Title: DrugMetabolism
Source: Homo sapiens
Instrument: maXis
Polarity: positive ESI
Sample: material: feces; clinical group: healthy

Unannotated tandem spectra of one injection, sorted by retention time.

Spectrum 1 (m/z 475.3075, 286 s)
(133.0810, 28) (165.0904, 63) (177.1138, 26) (472.3094, 28) (472.8064, 20) (473.3448, 1000) (475.3064, 647)

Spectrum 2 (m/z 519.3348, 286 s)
(89.0570, 22) (133.0833, 29) (516.3224, 35) (517.3724, 1000) (519.3353, 587)

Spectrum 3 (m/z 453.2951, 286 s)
(87.0394, 21) (89.0551, 60) (125.0856, 25) (133.0565, 30) (133.0841, 112) (173.1126, 22) (177.1084, 75) (199.1249, 35) (221.1382, 20) (259.1685, 23) (283.1683, 48) (337.1808, 20) (357.2388, 37) (377.2126, 22) (419.2084, 23) (422.2969, 21) (434.3317, 21) (435.3255, 21) (450.2809, 30) (451.3197, 23) (451.3607, 42) (453.2929, 1000)

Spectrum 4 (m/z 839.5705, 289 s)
(495.2389, 5) (541.3110, 6) (616.2197, 6) (690.3579, 5) (835.6255, 25) (836.6117, 6) (837.5709, 6) (839.5703, 1000)

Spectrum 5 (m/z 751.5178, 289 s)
(748.5682, 7) (751.5179, 1000)

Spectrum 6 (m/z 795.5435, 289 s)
(791.5869, 11) (795.5430, 1000)

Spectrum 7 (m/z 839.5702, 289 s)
(134.0861, 7) (375.3352, 5) (714.2488, 6) (751.5089, 9) (835.6208, 18) (836.4872, 7) (836.6117, 7) (837.5643, 10) (839.5693, 1000)

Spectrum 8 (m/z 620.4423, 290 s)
(269.9350, 17) (289.9415, 24) (329.9568, 18) (331.9545, 26) (413.9720, 15) (475.9883, 22) (477.9922, 47) (540.0059, 99) (541.0026, 18) (558.0158, 27) (620.4410, 1000)

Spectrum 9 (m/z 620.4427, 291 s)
(331.9521, 17) (475.9958, 19) (477.9895, 27) (540.0060, 99) (558.0176, 21) (620.4424, 1000)

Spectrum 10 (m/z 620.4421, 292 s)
(413.9765, 18) (477.9915, 24) (540.0065, 59) (620.4424, 1000)

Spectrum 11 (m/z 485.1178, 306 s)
(153.1607, 299) (163.0702, 286) (163.1474, 273) (173.0281, 260) (260.1415, 351) (269.0986, 416) (273.2029, 273) (293.6823, 247) (297.1013, 351) (340.0605, 273) (353.2867, 390) (356.9877, 260) (359.2153, 403) (372.2446, 299) (384.3192, 247) (423.3242, 273) (438.3377, 338) (439.3332, 338) (469.3357, 1000) (482.3635, 753) (482.8124, 286) (483.3070, 688)

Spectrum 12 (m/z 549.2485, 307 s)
(82.0682, 69) (96.0788, 57) (213.2139, 99) (241.2497, 65) (251.1561, 60) (265.1711, 52) (267.0852, 50) (269.1443, 62) (337.1036, 169) (356.1856, 55) (421.2336, 50) (507.3151, 97) (521.2610, 60) (531.3577, 57) (533.3036, 77) (545.3990, 60) (546.4032, 774) (547.2131, 60) (547.3683, 238) (547.4058, 253) (547.4801, 52) (549.2479, 1000)

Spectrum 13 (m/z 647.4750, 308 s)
(123.0784, 44) (151.1155, 48) (287.2307, 40) (291.2085, 38) (317.1762, 38) (337.1054, 1000) (338.1034, 107) (351.2535, 63) (375.1929, 59) (383.2256, 38) (439.3132, 34) (451.2467, 46) (460.2745, 57) (488.3878, 46) (503.0219, 34) (590.1428, 36) (612.4453, 38) (643.9983, 61) (644.3871, 38) (644.6946, 53) (645.4350, 110) (647.4736, 705)

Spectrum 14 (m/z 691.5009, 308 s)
(80.9439, 35) (209.0933, 48) (215.1796, 33) (226.9507, 35) (344.9685, 35) (365.1306, 76) (377.2251, 46) (404.1687, 46) (518.2627, 35) (598.4466, 43) (615.2559, 41) (617.3570, 43) (631.4206, 33) (636.4672, 40) (666.4073, 55) (682.0070, 40) (688.4630, 35) (689.3697, 45) (689.4227, 116) (689.4677, 81) (689.7966, 56) (691.4965, 1000)

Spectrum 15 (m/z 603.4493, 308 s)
(216.9738, 45) (278.2279, 74) (285.1787, 43) (289.1836, 47) (333.1372, 45) (348.2903, 45) (351.1629, 40) (363.2828, 38) (389.2147, 45) (418.0960, 72) (432.2934, 40) (478.1291, 47) (486.3615, 52) (539.3298, 38) (581.8316, 47) (587.4698, 52) (600.4191, 43) (601.0284, 56) (601.1954, 38) (601.3632, 103) (601.7664, 67) (603.4432, 1000)

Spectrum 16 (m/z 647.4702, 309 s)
(133.0979, 31) (137.0582, 33) (154.0013, 47) (155.0015, 29) (180.9763, 33) (223.1036, 42) (283.1985, 45) (298.9897, 31) (337.1035, 456) (338.1078, 101) (372.8139, 36) (386.9918, 30) (427.3643, 30) (479.3022, 27) (530.9056, 31) (644.0089, 56) (644.4141, 52) (645.3978, 29) (645.4634, 63) (645.5902, 42) (645.9111, 31) (647.4694, 1000)

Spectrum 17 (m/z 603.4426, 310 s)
(125.0980, 31) (179.0049, 31) (179.0875, 42) (191.1409, 52) (197.1577, 66) (213.1502, 39) (261.1075, 41) (267.1476, 39) (280.9903, 35) (289.1458, 48) (306.9701, 56) (396.3794, 54) (431.8749, 44) (461.3583, 37) (561.3200, 35) (564.4052, 41) (600.4238, 73) (600.8881, 48) (601.1741, 42) (601.4200, 44) (601.4870, 42) (603.4434, 1000)

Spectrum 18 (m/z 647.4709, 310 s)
(85.9922, 38) (156.9490, 39) (195.1021, 42) (321.0499, 33) (336.1637, 47) (336.2237, 42) (337.1031, 721) (338.1224, 77) (401.1054, 33) (413.0202, 30) (429.3698, 30) (451.1048, 33) (456.2474, 38) (460.3788, 41) (581.4810, 42) (617.6613, 33) (644.0009, 32) (644.1787, 36) (644.9048, 38) (645.0095, 36) (645.4471, 41) (647.4708, 1000)

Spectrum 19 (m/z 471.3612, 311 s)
(95.0450, 53) (97.0969, 52) (166.0863, 46) (186.9772, 48) (259.0925, 68) (259.1714, 55) (281.2522, 44) (315.1420, 46) (333.1721, 48) (401.2651, 136) (402.2593, 46) (425.3393, 50) (433.1933, 68) (435.1985, 55) (453.3390, 72) (454.3460, 52) (468.3000, 55) (468.3505, 52) (469.2291, 55) (469.2764, 55) (469.3480, 53) (471.3654, 1000)

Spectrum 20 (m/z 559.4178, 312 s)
(151.0802, 26) (154.0114, 34) (157.1168, 37) (195.0970, 53) (198.1868, 33) (209.1194, 31) (249.0422, 29) (260.1245, 33) (293.0886, 34) (314.1915, 28) (347.2041, 42) (414.9345, 28) (505.3110, 37) (520.3651, 36) (522.3265, 34) (556.4947, 31) (556.5246, 40) (556.8949, 33) (557.2356, 29) (557.3214, 54) (557.4416, 71) (559.4183, 1000)

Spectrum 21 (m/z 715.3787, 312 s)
(117.0875, 83) (163.1479, 51) (166.0844, 58) (175.1301, 53) (214.9061, 56) (221.1381, 67) (323.1158, 51) (335.9043, 51) (337.1037, 1000) (338.1048, 280) (372.1528, 67) (401.2306, 97) (401.2691, 72) (401.2917, 67) (403.1879, 72) (517.2838, 58) (572.1191, 60) (583.2499, 58) (678.7294, 86) (699.5577, 53) (712.4592, 53) (713.4734, 113)

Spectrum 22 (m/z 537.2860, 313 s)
(209.0753, 25) (223.0643, 30) (275.1408, 32) (278.2898, 28) (340.2733, 23) (357.3105, 24) (396.3136, 46) (408.2222, 41) (443.2432, 25) (463.2608, 23) (468.3471, 26) (473.1960, 27) (493.3102, 27) (495.3687, 29) (497.3216, 24) (509.2919, 133) (510.3008, 40) (522.2596, 53) (535.2870, 31) (535.3531, 44) (535.3934, 24) (537.2861, 1000)

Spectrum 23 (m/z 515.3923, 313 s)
(127.1079, 39) (164.1147, 40) (209.9254, 33) (217.1911, 26) (226.8257, 26) (233.1465, 31) (236.1678, 25) (261.1121, 30) (323.0301, 31) (327.2308, 31) (337.0759, 25) (356.2997, 28) (359.8741, 26) (371.2770, 39) (375.1393, 40) (386.1937, 40) (395.1866, 28) (489.9882, 31) (505.1295, 28) (512.3484, 62) (513.3548, 56) (515.3888, 1000)

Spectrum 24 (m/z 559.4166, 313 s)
(131.0519, 48) (159.0100, 41) (177.1109, 46) (251.8802, 44) (267.1130, 44) (279.0739, 41) (306.2464, 39) (321.1368, 53) (322.2430, 39) (337.1072, 55) (338.1009, 41) (391.2866, 41) (413.2911, 41) (461.3212, 92) (464.4823, 39) (556.3398, 48) (556.5340, 182) (557.1243, 53) (557.2897, 39) (557.3508, 41) (557.3936, 53) (559.4127, 1000)

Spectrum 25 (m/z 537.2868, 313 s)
(97.0980, 36) (100.1170, 33) (147.0594, 29) (151.1089, 35) (245.2328, 60) (298.9395, 31) (299.1096, 32) (313.2777, 39) (321.2052, 38) (337.1112, 49) (349.2191, 32) (371.7971, 32) (437.2657, 42) (449.2299, 47) (450.1160, 33) (464.2515, 33) (469.9456, 32) (509.2955, 178) (519.3696, 31) (521.2670, 31) (524.2846, 44) (537.2853, 1000)

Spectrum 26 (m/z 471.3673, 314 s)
(97.0612, 44) (135.1097, 38) (189.1702, 38) (196.9138, 26) (213.1303, 44) (251.1630, 27) (257.1550, 26) (263.2379, 30) (265.0063, 26) (299.2583, 41) (325.2196, 47) (355.2044, 35) (357.0667, 26) (411.2002, 26) (411.3272, 41) (429.9750, 30) (432.3417, 35) (432.3741, 30) (434.8023, 27) (437.3348, 71) (469.3753, 50) (471.3643, 1000)

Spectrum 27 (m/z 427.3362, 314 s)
(120.0806, 45) (123.1133, 54) (145.1049, 58) (149.0549, 108) (161.0279, 47) (191.1103, 56) (215.1417, 108) (273.2011, 63) (319.3051, 49) (334.9051, 49) (343.2394, 67) (353.2777, 54) (381.3148, 58) (382.3164, 88) (411.3571, 99) (411.4173, 61) (412.3678, 52) (417.2182, 63) (425.2610, 58) (425.3414, 85) (425.3788, 65) (427.3348, 1000)

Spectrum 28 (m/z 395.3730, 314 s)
(80.9425, 1000) (85.0956, 383) (86.0981, 321) (97.0987, 407) (131.0772, 259) (132.1046, 395) (133.0961, 469) (134.9981, 370) (148.1187, 259) (157.1006, 383) (173.1308, 852) (175.1424, 309) (187.1412, 333) (199.1487, 296) (213.1690, 346) (227.1173, 346) (245.2318, 346) (255.2151, 741) (337.0953, 482) (378.2495, 321) (393.2852, 309) (393.3507, 864)

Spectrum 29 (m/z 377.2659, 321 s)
(89.0532, 39) (97.9950, 35) (125.0151, 115) (149.0578, 45) (191.0038, 49) (200.1731, 33) (212.1208, 35) (246.2302, 33) (295.2678, 49) (306.1975, 47) (306.9953, 62) (319.1497, 31) (353.2076, 31) (359.9123, 53) (375.1167, 84) (375.2818, 37) (377.2672, 1000)

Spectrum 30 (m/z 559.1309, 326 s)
(145.0851, 25) (190.9402, 20) (203.9742, 21) (205.1266, 20) (207.1041, 31) (210.1627, 22) (224.0659, 23) (225.0434, 22) (226.0431, 45) (267.1567, 30) (276.9379, 20) (299.0887, 29) (301.0555, 23) (355.0613, 25) (356.0671, 21) (357.0668, 63) (373.0981, 44) (418.2312, 20) (428.3617, 23) (494.0392, 23) (557.3445, 28) (559.1321, 1000)

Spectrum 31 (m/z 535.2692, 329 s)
(207.1336, 18) (249.1128, 23) (249.1402, 15) (281.1478, 15) (363.1743, 26) (364.1714, 18) (419.2350, 45) (420.2542, 21) (433.1978, 16) (435.2547, 23) (441.2383, 16) (449.2333, 28) (475.2740, 18) (493.3397, 43) (494.3405, 28) (497.2820, 44) (498.2694, 18) (522.4883, 15) (532.3646, 18) (532.3904, 18) (533.3742, 39) (535.2716, 1000)

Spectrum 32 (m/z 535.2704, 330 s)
(153.1257, 18) (251.0421, 23) (307.0934, 26) (363.1704, 40) (364.1743, 17) (405.2071, 20) (419.2350, 35) (433.2040, 24) (434.2434, 19) (435.2453, 19) (438.2500, 17) (447.2186, 44) (448.2141, 20) (475.2947, 69) (493.3408, 85) (497.2800, 88) (499.2279, 24) (501.4092, 20) (507.2668, 35) (532.3925, 21) (533.3813, 39) (535.2717, 1000)

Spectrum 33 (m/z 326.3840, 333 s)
(191.1837, 263) (219.1056, 224) (238.8688, 263) (243.8787, 276) (244.8894, 355) (245.8897, 210) (246.8709, 303) (247.2436, 237) (261.8940, 1000) (262.8990, 290) (263.8883, 290) (281.9044, 526) (311.1284, 316)

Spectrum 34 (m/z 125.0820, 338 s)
(83.0663, 237) (84.0393, 125) (102.9595, 137) (115.9601, 156) (117.9634, 119) (125.0813, 1000)

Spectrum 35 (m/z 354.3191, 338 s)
(75.0226, 222) (77.0028, 54) (95.0101, 65) (117.0674, 93) (127.0920, 93) (129.0641, 65) (131.0847, 111) (147.0825, 54) (149.1325, 57) (255.1154, 67) (261.2255, 54) (291.1624, 54) (313.2902, 147) (314.2958, 111) (315.2946, 78) (331.3018, 1000) (331.3563, 57) (331.9715, 59) (332.3055, 289) (335.9015, 59) (349.3331, 62) (354.3197, 721)

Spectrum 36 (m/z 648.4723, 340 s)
(81.0310, 25) (87.0392, 53) (101.0842, 33) (108.0836, 79) (117.0891, 174) (157.1149, 24) (175.1295, 191) (192.0721, 25) (204.1519, 23) (224.1741, 29) (233.1744, 22) (249.1522, 31) (262.1994, 60) (271.7002, 29) (291.2102, 38) (337.1038, 1000) (338.1062, 149) (357.2653, 23) (373.2006, 29) (382.1884, 27) (440.1855, 26) (492.4118, 23)

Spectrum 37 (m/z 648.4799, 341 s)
(87.0327, 30) (108.0882, 45) (115.0700, 41) (117.0863, 56) (137.1043, 73) (157.1244, 42) (166.1244, 52) (175.1315, 118) (195.1021, 31) (204.1532, 92) (225.1231, 50) (233.1751, 44) (262.1961, 37) (291.2068, 53) (292.2614, 34) (307.1653, 36) (337.0377, 59) (337.1053, 1000) (338.1091, 161) (408.2994, 37) (495.3406, 32) (645.4822, 32)

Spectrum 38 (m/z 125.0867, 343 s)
(116.9668, 66) (122.0225, 133) (125.0836, 1000)

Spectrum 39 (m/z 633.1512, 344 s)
(87.0388, 18) (168.0532, 21) (207.9966, 17) (223.0618, 43) (224.0605, 38) (225.0403, 21) (225.0601, 63) (297.0879, 41) (301.0596, 21) (337.1791, 16) (355.0674, 33) (356.0704, 73) (357.0640, 66) (361.0282, 20) (371.1004, 30) (372.1041, 31) (373.1021, 77) (374.0971, 47) (431.0522, 18) (447.1185, 22) (608.9115, 20) (633.1495, 1000)

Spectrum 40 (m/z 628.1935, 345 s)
(223.0613, 461) (224.0625, 127) (225.0348, 89) (281.0489, 137) (285.0073, 148) (286.0045, 73) (297.0820, 225) (299.0627, 201) (343.0156, 75) (355.0717, 633) (356.0676, 215) (357.0676, 179) (359.0233, 110) (371.1004, 1000) (372.1044, 271) (373.0912, 252) (374.1031, 75) (429.0868, 153) (445.1219, 289) (446.1191, 80) (447.1229, 89) (625.0425, 165)

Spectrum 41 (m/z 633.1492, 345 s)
(99.0760, 21) (223.0596, 62) (224.0633, 34) (225.0599, 33) (281.0435, 27) (285.0093, 29) (299.0653, 30) (300.0550, 22) (301.0585, 47) (337.1006, 29) (355.0628, 22) (356.0660, 30) (357.0595, 40) (358.0640, 28) (372.1048, 55) (373.1011, 61) (374.1023, 57) (447.1207, 26) (618.5001, 26) (631.4003, 24) (631.4472, 26) (633.1504, 1000)

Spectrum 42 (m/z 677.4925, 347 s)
(87.0392, 52) (99.0769, 89) (108.0859, 137) (117.0890, 121) (133.0842, 56) (137.0562, 75) (175.1236, 58) (204.1530, 117) (233.1780, 135) (234.1766, 58) (260.0972, 52) (279.1633, 58) (282.1407, 54) (320.2368, 58) (337.1030, 403) (352.1613, 71) (365.1349, 1000) (366.1375, 224) (486.3087, 62) (665.7230, 56) (675.4847, 153) (677.4978, 111)

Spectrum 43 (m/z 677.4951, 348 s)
(102.0967, 68) (108.0825, 173) (117.0866, 94) (118.0855, 103) (137.1053, 105) (176.1375, 61) (195.1503, 133) (233.1751, 138) (267.1700, 66) (302.1920, 72) (337.1033, 731) (338.1080, 125) (365.1369, 1000) (366.1356, 225) (367.2624, 74) (403.2651, 68) (428.2595, 59) (434.2086, 59) (447.3551, 61) (509.4473, 72) (674.4587, 70) (675.4875, 59)

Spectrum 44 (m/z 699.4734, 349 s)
(133.0821, 70) (188.1129, 110) (195.9903, 90) (239.1284, 67) (281.0930, 64) (291.2164, 70) (307.2675, 55) (335.2163, 61) (337.1076, 73) (356.0870, 90) (378.1784, 61) (399.3271, 70) (415.2343, 58) (464.9996, 61) (582.2189, 64) (599.3870, 113) (681.6076, 67) (695.9923, 64) (696.4426, 96) (697.4672, 58) (697.6362, 84) (699.4753, 1000)

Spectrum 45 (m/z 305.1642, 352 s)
(135.1181, 512) (249.1480, 415) (258.8651, 415) (264.8671, 585) (288.0792, 390) (303.1452, 1000)

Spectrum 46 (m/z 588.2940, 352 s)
(87.0414, 38) (185.0925, 32) (227.1098, 34) (242.1374, 32) (273.1593, 28) (274.1543, 27) (288.1483, 106) (289.1430, 35) (299.1386, 46) (301.1538, 1000) (302.1598, 150) (303.1677, 29) (310.3073, 64) (311.0482, 27) (401.8012, 25) (469.3817, 30) (489.2697, 27) (516.1566, 33) (558.0248, 72) (586.0389, 51) (586.4149, 26) (588.2949, 194)

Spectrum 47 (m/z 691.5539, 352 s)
(236.1638, 71) (273.1917, 69) (281.2447, 144) (314.1632, 57) (317.1958, 69) (332.0192, 60) (337.2510, 78) (349.2670, 78) (355.2628, 1000) (355.2986, 172) (356.2746, 158) (357.2716, 57) (373.2751, 293) (374.2859, 60) (377.2745, 71) (386.2463, 66) (457.9404, 98) (522.6589, 62) (524.4265, 108) (526.4214, 66) (673.0176, 64) (689.3633, 62)

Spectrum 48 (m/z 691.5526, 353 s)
(159.1143, 61) (186.0033, 64) (207.9499, 69) (215.1668, 61) (226.0634, 80) (233.8997, 77) (253.1108, 82) (255.2304, 74) (265.2544, 96) (283.2573, 165) (287.1059, 90) (307.1430, 77) (337.1043, 77) (337.1646, 88) (354.2550, 77) (355.2645, 1000) (356.2723, 205) (373.2715, 263) (374.2774, 141) (454.3108, 72) (647.5629, 106) (654.4230, 69)

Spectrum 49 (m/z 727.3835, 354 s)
(116.0757, 165) (117.0884, 253) (157.0823, 91) (158.1243, 79) (166.1230, 82) (176.1353, 88) (186.1212, 94) (244.1712, 97) (270.7057, 88) (291.2107, 188) (322.7169, 79) (337.1039, 1000) (337.1533, 129) (338.1065, 427) (352.2570, 129) (414.2650, 129) (485.3070, 76) (505.3386, 153) (584.5250, 85) (662.0248, 109) (683.3973, 79) (685.4278, 76)

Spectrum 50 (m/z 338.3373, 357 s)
(95.0807, 600) (97.0963, 800) (115.0970, 675) (125.0912, 475) (139.1111, 575) (140.1040, 550) (153.1178, 525) (163.1425, 550) (168.9509, 500) (170.1524, 1000) (191.1905, 800) (195.2065, 750) (198.1826, 725) (209.0754, 700) (237.2224, 475) (255.1039, 650) (270.0036, 700) (272.8434, 525) (290.8398, 525) (293.1099, 525) (321.3168, 925) (336.1976, 750)

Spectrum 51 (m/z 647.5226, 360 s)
(87.0414, 40) (97.0955, 31) (117.0870, 62) (147.1141, 32) (175.1128, 38) (175.1521, 66) (215.1296, 28) (230.1671, 36) (233.1612, 35) (237.2234, 36) (255.2306, 58) (305.2057, 32) (331.3138, 43) (337.1033, 1000) (338.0221, 31) (338.1069, 106) (357.1611, 30) (357.2776, 261) (358.2697, 72) (365.1334, 33) (482.7326, 32) (644.5379, 40)

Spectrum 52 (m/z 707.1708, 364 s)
(168.0906, 24) (223.0572, 39) (226.0556, 45) (297.0800, 58) (298.0739, 50) (299.0721, 55) (300.0627, 33) (302.0549, 29) (355.0666, 50) (356.0700, 76) (357.0588, 43) (358.0629, 29) (365.1399, 81) (371.0984, 100) (372.1062, 88) (373.0994, 96) (430.0818, 29) (431.0833, 134) (445.1200, 67) (447.1177, 96) (448.1107, 26) (707.1679, 1000)

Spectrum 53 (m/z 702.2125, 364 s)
(207.0308, 142) (223.0639, 572) (225.0409, 420) (266.9951, 150) (281.0493, 205) (282.0547, 116) (297.0810, 391) (298.0783, 152) (299.0609, 227) (337.1067, 106) (355.0721, 903) (356.0753, 367) (359.0294, 227) (371.1022, 1000) (371.1378, 140) (372.1011, 343) (373.1022, 251) (429.0879, 717) (430.0902, 164) (431.0931, 150) (445.1114, 444) (446.1172, 261)

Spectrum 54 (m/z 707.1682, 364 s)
(149.0471, 37) (225.0437, 31) (287.0047, 31) (297.0793, 92) (299.0628, 36) (300.0682, 35) (301.0565, 39) (355.0653, 54) (356.0726, 44) (357.0655, 138) (361.0199, 54) (365.1333, 73) (371.0999, 92) (372.0999, 93) (373.0981, 106) (429.0941, 31) (431.0839, 78) (446.1194, 35) (447.1200, 49) (521.1414, 35) (705.2162, 30) (707.1685, 1000)

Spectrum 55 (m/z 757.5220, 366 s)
(85.0997, 116) (117.0867, 158) (175.1281, 88) (184.0790, 74) (189.9924, 88) (203.0519, 77) (215.1439, 85) (265.1028, 88) (267.1744, 116) (267.2112, 92) (337.1061, 567) (360.7501, 106) (388.2499, 92) (445.2442, 81) (450.7477, 77) (455.3145, 99) (584.4585, 88) (610.8891, 155) (650.0075, 81) (732.5253, 77) (753.5091, 77) (757.5239, 1000)

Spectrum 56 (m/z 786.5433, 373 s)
(111.0620, 75) (125.0774, 81) (175.1264, 78) (233.1716, 84) (244.1549, 105) (302.2057, 78) (318.9591, 81) (337.1037, 102) (365.1324, 186) (389.2574, 87) (423.9369, 105) (459.7137, 69) (493.6597, 87) (505.8845, 69) (639.7250, 72) (727.7071, 90) (745.8533, 111) (754.3699, 93) (782.9747, 138) (784.5479, 141) (784.9023, 87) (786.5347, 1000)

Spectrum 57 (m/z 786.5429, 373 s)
(215.1341, 386) (244.0407, 357) (290.1645, 386) (297.1631, 486) (337.1041, 700) (357.2759, 428) (365.1386, 586) (366.1385, 443) (381.0492, 357) (388.2425, 343) (420.0970, 400) (430.9400, 428) (439.3308, 371) (458.3026, 371) (464.6857, 371) (543.0787, 514) (750.0524, 357) (776.0547, 500) (783.8823, 329) (784.0692, 943) (784.2211, 1000) (784.5452, 629)

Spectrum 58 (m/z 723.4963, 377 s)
(99.0765, 61) (108.0800, 53) (117.0890, 106) (159.1367, 51) (175.1312, 87) (190.9009, 56) (215.1445, 48) (327.0603, 74) (368.2991, 61) (383.1383, 59) (407.2983, 62) (439.1994, 61) (495.2629, 144) (551.3273, 426) (552.3350, 109) (607.3959, 290) (608.3972, 178) (663.4550, 1000) (664.4533, 284) (665.4473, 62) (685.4382, 414) (686.4222, 111)

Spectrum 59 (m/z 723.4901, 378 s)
(108.0816, 28) (115.0702, 40) (175.1311, 69) (383.1423, 65) (439.2034, 104) (440.2130, 42) (495.2646, 212) (496.2730, 36) (551.3286, 298) (552.3245, 78) (553.3390, 37) (607.3856, 280) (608.3968, 179) (609.3985, 41) (663.3680, 39) (663.4534, 1000) (664.4584, 393) (664.5592, 29) (665.4629, 133) (685.4359, 474) (686.4376, 143) (687.4493, 53)

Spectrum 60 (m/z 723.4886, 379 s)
(108.0787, 25) (117.0884, 30) (233.1712, 24) (383.1445, 43) (384.1437, 28) (439.2004, 121) (440.1998, 37) (495.2688, 234) (496.2671, 84) (551.3260, 352) (552.3350, 98) (607.3939, 369) (608.3927, 156) (609.3895, 33) (663.3611, 34) (663.4549, 1000) (664.4617, 507) (665.4591, 133) (685.3430, 28) (685.4351, 289) (685.4966, 30) (686.4387, 154)

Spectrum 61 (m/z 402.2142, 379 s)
(115.9296, 145) (115.9707, 159) (117.9576, 166) (128.9576, 156) (163.0749, 322) (191.9531, 135) (278.0791, 100) (306.9822, 149) (321.8000, 100) (325.9897, 111) (351.0049, 142) (352.6762, 1000) (353.1738, 332) (353.6801, 436) (354.1777, 100) (358.9931, 138) (368.9956, 166) (374.2009, 128) (377.0157, 114) (378.0194, 125) (378.9637, 100) (379.0050, 190)

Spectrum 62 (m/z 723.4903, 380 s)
(175.1308, 21) (439.1996, 59) (495.2666, 156) (496.2673, 30) (497.2717, 21) (551.3296, 214) (552.3300, 83) (607.3895, 310) (608.3892, 132) (663.4537, 1000) (664.4567, 485) (665.4595, 120) (685.4371, 385) (686.4386, 95)

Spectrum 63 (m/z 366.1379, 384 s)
(161.1319, 127) (182.9438, 168) (187.0139, 139) (209.0776, 110) (243.0982, 364) (301.9470, 98) (313.1754, 127) (320.8325, 139) (326.0642, 173) (337.8656, 121) (340.8116, 98) (342.0007, 92) (366.1389, 1000)
